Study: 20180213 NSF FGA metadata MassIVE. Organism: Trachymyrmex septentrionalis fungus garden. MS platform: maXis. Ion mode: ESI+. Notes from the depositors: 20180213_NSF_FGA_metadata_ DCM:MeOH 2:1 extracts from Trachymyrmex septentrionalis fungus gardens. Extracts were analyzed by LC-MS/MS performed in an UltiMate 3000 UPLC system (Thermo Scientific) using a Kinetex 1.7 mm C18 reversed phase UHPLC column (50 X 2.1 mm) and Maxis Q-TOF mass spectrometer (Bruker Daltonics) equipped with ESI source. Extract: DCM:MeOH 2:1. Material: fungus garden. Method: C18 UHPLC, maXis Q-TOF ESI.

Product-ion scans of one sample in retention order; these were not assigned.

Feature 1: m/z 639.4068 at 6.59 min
101.949  13%; 257.145  9%; 259.118  9%; 279.155  9%; 329.179  11%; 357.198  9%; 374.948  10%; 519.336  10%; 602.017  12%; 639.410  100%

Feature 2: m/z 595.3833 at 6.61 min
122.064  7%; 175.107  10%; 215.087  13%; 299.161  7%; 337.210  7%; 346.115  8%; 445.324  7%; 470.036  7%; 511.275  9%; 595.382  100%

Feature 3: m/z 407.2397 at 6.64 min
149.094  9%; 167.100  9%; 179.052  9%; 195.105  19%; 235.098  20%; 295.114  26%; 347.220  21%; 348.215  12%; 392.280  8%; 407.239  100%

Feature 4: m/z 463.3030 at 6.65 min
111.043  10%; 170.096  8%; 225.213  13%; 339.141  8%; 339.170  7%; 357.153  9%; 376.191  13%; 393.188  9%; 399.108  6%; 463.302  100%

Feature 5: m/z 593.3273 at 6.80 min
95.083  24%; 163.111  22%; 198.186  13%; 353.144  12%; 377.345  14%; 392.882  12%; 495.333  11%; 533.302  11%; 591.287  12%; 593.324  100%

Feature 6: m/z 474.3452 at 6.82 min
121.102  81%; 123.111  91%; 141.941  78%; 149.133  100%; 156.100  70%; 160.933  83%; 237.150  66%; 296.233  89%; 332.222  66%; 371.200  91%

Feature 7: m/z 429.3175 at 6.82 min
141.003  3%; 150.139  3%; 157.103  9%; 172.862  8%; 185.098  5%; 214.169  9%; 277.111  5%; 337.060  3%; 427.209  8%; 429.319  100%

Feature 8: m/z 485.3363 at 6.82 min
117.093  64%; 165.093  58%; 175.134  69%; 184.099  56%; 211.100  52%; 213.115  68%; 270.134  100%; 360.247  78%; 389.252  66%; 447.297  67%

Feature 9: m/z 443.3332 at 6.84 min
165.088  100%; 165.138  11%; 179.107  8%; 181.118  50%; 182.117  15%; 255.128  10%; 283.266  23%; 297.197  11%; 359.260  9%; 443.334  64%

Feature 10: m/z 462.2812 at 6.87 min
137.137  24%; 167.034  38%; 202.118  24%; 208.131  57%; 209.138  21%; 227.149  32%; 290.141  43%; 350.161  33%; 402.271  41%; 462.280  100%

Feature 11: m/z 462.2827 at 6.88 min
167.042  17%; 181.121  43%; 208.135  46%; 210.142  18%; 290.131  22%; 321.975  16%; 326.209  18%; 350.164  50%; 402.257  49%; 462.286  100%

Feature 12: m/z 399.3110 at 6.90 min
105.073  10%; 121.098  8%; 133.970  10%; 137.095  7%; 207.887  8%; 217.031  9%; 283.261  9%; 321.181  10%; 397.236  7%; 399.309  100%
